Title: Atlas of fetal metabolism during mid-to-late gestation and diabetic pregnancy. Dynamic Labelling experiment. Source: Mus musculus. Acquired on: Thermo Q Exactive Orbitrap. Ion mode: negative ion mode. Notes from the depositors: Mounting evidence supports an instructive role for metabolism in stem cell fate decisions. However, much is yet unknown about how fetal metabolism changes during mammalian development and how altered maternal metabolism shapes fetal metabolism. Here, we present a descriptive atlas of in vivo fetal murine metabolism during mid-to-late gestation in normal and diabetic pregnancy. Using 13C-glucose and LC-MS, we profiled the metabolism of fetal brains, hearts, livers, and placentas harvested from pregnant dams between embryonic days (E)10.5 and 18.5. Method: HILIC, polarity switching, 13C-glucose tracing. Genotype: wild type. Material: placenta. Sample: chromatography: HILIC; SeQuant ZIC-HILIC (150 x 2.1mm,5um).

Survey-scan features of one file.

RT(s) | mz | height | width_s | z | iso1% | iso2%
128 | 185.1282 | 7.3e4 | 19 | - | - | -
128 | 248.0532 | 5.7e4 | 45 | - | - | -
128 | 312.0102 | 5.3e4 | 42 | - | - | -
128 | 137.0230 | 5.0e4 | 13 | - | - | -
128 | 210.9304 | 4.5e4 | 23 | - | - | -
128 | 286.9110 | 3.5e4 | 23 | - | - | -
128 | 209.0894 | 3.1e4 | 35 | - | - | -
128 | 194.9386 | 3.0e4 | 81 | - | - | -
128 | 227.0556 | 3.0e4 | 19 | - | - | -
128 | 253.0854 | 2.7e4 | 242 | - | - | -
128 | 97.0281 | 2.7e4 | 23 | - | - | -
128 | 272.0177 | 2.6e4 | 26 | - | - | -
128 | 226.0086 | 2.4e4 | 19 | - | - | -
128 | 154.9583 | 2.0e4 | 19 | - | - | -
128 | 377.9817 | 1.9e4 | 42 | - | - | -
128 | 198.0762 | 1.7e4 | 68 | - | - | -
128 | 233.9232 | 1.6e4 | 39 | - | - | -
128 | 288.9082 | 1.6e4 | 19 | - | - | -
128 | 292.8907 | 1.5e4 | 61 | - | - | -
128 | 140.9848 | 1.5e4 | 110 | - | - | -
128 | 123.0437 | 1.5e4 | 35 | - | - | -
128 | 380.1846 | 1.5e4 | 49 | - | - | -
128 | 118.0032 | 1.3e4 | 106 | - | - | -
131 | 115.0386 | 2.1e5 | 29 | - | - | -
131 | 355.0966 | 6.8e4 | 65 | - | - | -
131 | 225.1597 | 4.2e4 | 19 | - | - | -
131 | 126.0004 | 4.2e4 | 29 | - | - | -
131 | 316.8784 | 2.4e4 | 19 | - | - | -
131 | 116.9581 | 2.1e4 | 113 | - | - | -
131 | 99.9244 | 1.9e4 | 93 | - | - | -
131 | 83.9899 | 1.9e4 | 19 | - | - | -
131 | 138.9401 | 1.4e4 | 87 | - | - | -
131 | 327.9839 | 1.2e4 | 32 | - | - | -
131 | 128.0703 | 1.2e4 | 61 | - | - | -
134 | 157.0603 | 2.0e4 | 113 | - | - | -
134 | 134.9716 | 1.9e4 | 113 | - | - | -
134 | 395.0883 | 1.7e4 | 49 | - | - | -
134 | 312.9069 | 1.5e4 | 23 | - | - | -
134 | 224.0917 | 1.1e4 | 77 | - | - | -
137 | 144.0440 | 7.8e4 | 35 | - | - | -
137 | 203.0483 | 3.6e4 | 52 | - | - | -
137 | 74.9894 | 2.4e4 | 281 | - | - | -
137 | 178.0165 | 2.1e4 | 19 | - | - | -
137 | 155.9455 | 1.9e4 | 81 | - | - | -
137 | 260.9282 | 1.7e4 | 100 | - | - | -
140 | 176.0373 | 1.0e5 | 52 | - | - | -
140 | 188.0340 | 6.7e4 | 35 | - | - | -
140 | 295.0813 | 5.2e4 | 55 | - | - | -
140 | 245.0921 | 3.3e4 | 42 | - | - | -
140 | 141.0015 | 1.6e4 | 39 | - | - | -
140 | 81.0444 | 1.3e4 | 84 | - | - | -
140 | 360.8869 | 1.2e4 | 48 | - | - | -
140 | 146.0266 | 1.2e4 | 39 | - | - | -
140 | 141.9223 | 1.1e4 | 68 | - | - | -
140 | 391.0338 | 1.0e4 | 39 | - | - | -
144 | 154.9459 | 1.9e5 | 93 | - | - | -
144 | 121.0236 | 3.9e4 | 26 | - | - | -
144 | 121.0327 | 3.3e4 | 13 | - | - | -
144 | 263.0583 | 2.8e4 | 49 | - | - | -
144 | 169.0603 | 2.3e4 | 52 | - | - | -
144 | 120.9951 | 1.7e4 | 110 | - | - | -
144 | 343.0622 | 1.7e4 | 61 | - | - | -
144 | 409.9784 | 1.4e4 | 55 | - | - | -
144 | 107.0430 | 1.3e4 | 97 | - | - | -
144 | 420.8535 | 1.2e4 | 48 | - | - | -
144 | 171.9990 | 1.2e4 | 84 | - | - | -
144 | 414.0122 | 1.2e4 | 52 | - | - | -
147 | 277.0587 | 5.9e4 | 23 | - | - | -
147 | 166.0460 | 2.8e4 | 29 | - | - | -
147 | 105.0444 | 2.4e4 | 52 | - | - | -
147 | 125.8987 | 2.3e4 | 58 | - | - | -
147 | 279.0558 | 2.3e4 | 16 | - | - | -
147 | 328.1545 | 1.4e4 | 93 | - | - | -
147 | 160.0424 | 1.1e4 | 13 | - | - | -
147 | 114.9567 | 1.1e4 | 100 | - | - | -
150 | 109.0280 | 1.1e5 | 13 | - | - | -
150 | 298.9125 | 7.2e4 | 120 | - | - | -
150 | 183.0650 | 5.1e4 | 19 | - | - | -
150 | 217.0164 | 3.6e4 | 16 | - | - | -
150 | 263.0650 | 2.1e4 | 19 | - | - | -
150 | 380.8611 | 1.7e4 | 100 | - | - | -
150 | 174.9534 | 1.6e4 | 106 | - | - | -
150 | 452.1695 | 1.2e4 | 13 | - | - | -
150 | 221.9347 | 1.1e4 | 29 | - | - | -
150 | 278.9277 | 1.0e4 | 45 | - | - | -
150 | 98.0597 | 9.1e3 | 29 | - | - | -
153 | 241.0819 | 1.1e5 | 29 | 1 | 10 | -
153 | 255.0866 | 4.5e4 | 19 | - | - | -
153 | 358.8791 | 3.8e4 | 129 | - | - | -
153 | 121.0327 | 2.8e4 | 29 | - | - | -
153 | 147.0647 | 2.7e4 | 52 | - | - | -
153 | 188.0704 | 2.4e4 | 26 | - | - | -
153 | 491.9890 | 2.4e4 | 116 | - | - | -
153 | 142.9560 | 2.4e4 | 13 | - | - | -
153 | 299.9123 | 1.7e4 | 100 | - | - | -
153 | 357.8829 | 1.2e4 | 52 | - | - | -
153 | 398.8715 | 9.5e3 | 39 | - | - | -
156 | 280.9020 | 8.2e4 | 129 | - | - | -
156 | 114.9348 | 5.6e4 | 32 | - | - | -
156 | 320.8944 | 4.8e4 | 93 | - | - | -
156 | 359.1236 | 4.3e4 | 45 | - | - | -
156 | 410.0405 | 2.3e4 | 110 | - | - | -
156 | 387.9965 | 2.3e4 | 113 | - | - | -
156 | 219.9387 | 2.2e4 | 116 | - | - | -
156 | 396.8638 | 1.8e4 | 106 | - | - | -
156 | 229.0376 | 1.6e4 | 16 | - | - | -
156 | 402.8859 | 1.5e4 | 90 | - | - | -
156 | 174.0217 | 1.3e4 | 29 | - | - | -
156 | 338.8938 | 1.3e4 | 68 | - | - | -
156 | 156.9427 | 1.2e4 | 61 | - | - | -
156 | 132.9280 | 1.2e4 | 19 | - | - | -
156 | 411.0883 | 1.0e4 | 32 | - | - | -
156 | 462.8529 | 1.0e4 | 55 | - | - | -
160 | 121.0391 | 2.0e5 | 19 | - | - | -
160 | 210.0066 | 1.6e5 | 32 | - | - | -
160 | 220.9350 | 8.1e4 | 139 | - | - | -
160 | 392.0302 | 4.0e4 | 139 | - | - | -
160 | 197.0218 | 3.7e4 | 32 | - | - | -
160 | 239.9998 | 2.5e4 | 16 | - | - | -
160 | 130.9297 | 2.4e4 | 26 | - | - | -
160 | 116.9329 | 2.3e4 | 39 | - | - | -
160 | 212.0222 | 1.4e4 | 26 | - | - | -
160 | 447.9631 | 1.1e4 | 29 | - | - | -
160 | 235.1328 | 1.1e4 | 23 | - | - | -
163 | 237.0904 | 3.7e4 | 55 | - | - | -
163 | 152.9850 | 3.4e4 | 13 | - | - | -
163 | 440.8708 | 2.8e4 | 106 | - | - | -
163 | 297.9163 | 2.0e4 | 110 | - | - | -
163 | 324.9089 | 1.3e4 | 81 | - | - | -
163 | 292.1910 | 1.3e4 | 36 | - | - | -
163 | 296.8759 | 1.2e4 | 77 | - | - | -
163 | 225.0757 | 1.2e4 | 49 | - | - | -
163 | 469.0108 | 1.2e4 | 55 | - | - | -
166 | 133.0491 | 8.5e4 | 32 | - | - | -
166 | 151.0499 | 7.5e4 | 23 | - | - | -
166 | 204.9800 | 2.6e4 | 13 | - | - | -
166 | 150.0658 | 2.0e4 | 113 | - | - | -
166 | 242.9601 | 1.9e4 | 103 | - | - | -
166 | 260.1284 | 1.5e4 | 77 | - | - | -
166 | 297.1520 | 1.3e4 | 39 | - | - | -
166 | 168.0652 | 1.0e4 | 29 | - | - | -
170 | 188.0010 | 1.6e5 | 13 | - | - | -
170 | 124.9900 | 1.4e5 | 16 | - | - | -
170 | 202.0497 | 1.4e5 | 19 | - | - | -
170 | 96.9587 | 3.2e4 | 23 | - | - | -
170 | 231.0765 | 1.6e4 | 32 | - | - | -
170 | 168.0288 | 1.1e4 | 16 | - | - | -
170 | 140.0160 | 1.0e4 | 16 | - | - | -
173 | 137.0342 | 1.9e5 | 36 | 1 | 8 | -
173 | 228.0501 | 4.9e4 | 26 | - | - | -
173 | 113.0342 | 3.5e4 | 26 | - | - | -
173 | 203.0185 | 3.2e4 | 26 | - | - | -
173 | 123.0106 | 1.2e4 | 13 | - | - | -
173 | 183.0320 | 9.7e3 | 19 | - | - | -
173 | 264.9424 | 9.2e3 | 36 | - | - | -
176 | 128.0161 | 7.0e4 | 36 | - | - | -
176 | 177.0214 | 5.3e4 | 29 | - | - | -
176 | 144.0652 | 4.5e4 | 68 | - | - | -
176 | 158.0267 | 4.4e4 | 36 | - | - | -
176 | 169.0162 | 3.6e4 | 20 | - | - | -
176 | 251.1028 | 3.1e4 | 42 | - | - | -
176 | 126.0546 | 3.0e4 | 84 | - | - | -
176 | 93.0444 | 2.0e4 | 29 | - | - | -
176 | 151.0057 | 1.5e4 | 42 | - | - | -
176 | 100.0390 | 1.4e4 | 100 | - | - | -
176 | 232.1371 | 1.3e4 | 20 | - | - | -
176 | 163.9863 | 1.3e4 | 74 | - | - | -
176 | 395.0996 | 1.2e4 | 16 | - | - | -
176 | 213.1233 | 1.2e4 | 13 | - | - | -
176 | 284.0878 | 1.1e4 | 29 | - | - | -
179 | 83.0237 | 2.0e5 | 23 | - | - | -
179 | 138.0546 | 1.2e5 | 48 | - | - | -
179 | 469.0987 | 9.4e4 | 77 | 1 | 24 | -
179 | 252.0868 | 5.4e4 | 42 | - | - | -
179 | 233.0114 | 3.0e4 | 26 | - | - | -
179 | 192.0323 | 2.2e4 | 55 | - | - | -
179 | 468.1022 | 2.2e4 | 84 | - | - | -
179 | 103.9975 | 1.9e4 | 103 | - | - | -
179 | 224.0666 | 1.4e4 | 32 | - | - | -
179 | 392.0674 | 1.4e4 | 39 | - | - | -
179 | 438.1535 | 1.3e4 | 13 | - | - | -
179 | 210.0432 | 1.3e4 | 23 | - | - | -
179 | 202.0167 | 1.2e4 | 26 | - | - | -
179 | 219.0864 | 1.2e4 | 61 | - | - | -
179 | 214.0704 | 9.6e3 | 26 | - | - | -
183 | 133.9903 | 1.1e5 | 19 | - | - | -
183 | 227.0661 | 1.1e5 | 26 | 1 | 11 | -
183 | 400.0528 | 6.0e4 | 61 | 1 | 26 | -
183 | 262.0662 | 1.5e4 | 58 | - | - | -
183 | 190.0496 | 1.3e4 | 29 | - | - | -
183 | 409.0167 | 1.3e4 | 13 | - | - | -
183 | 277.1184 | 1.3e4 | 45 | - | - | -
183 | 160.0424 | 1.1e4 | 13 | - | - | -
183 | 158.1172 | 1.1e4 | 23 | - | - | -
183 | 219.0800 | 1.1e4 | 16 | - | - | -
183 | 166.0624 | 1.0e4 | 65 | - | - | -
186 | 261.0430 | 1.9e5 | 29 | 1 | 9 | 58
186 | 187.1075 | 1.1e5 | 74 | - | - | -
186 | 203.0008 | 7.6e4 | 13 | - | - | -
186 | 322.0760 | 7.0e4 | 61 | - | - | -
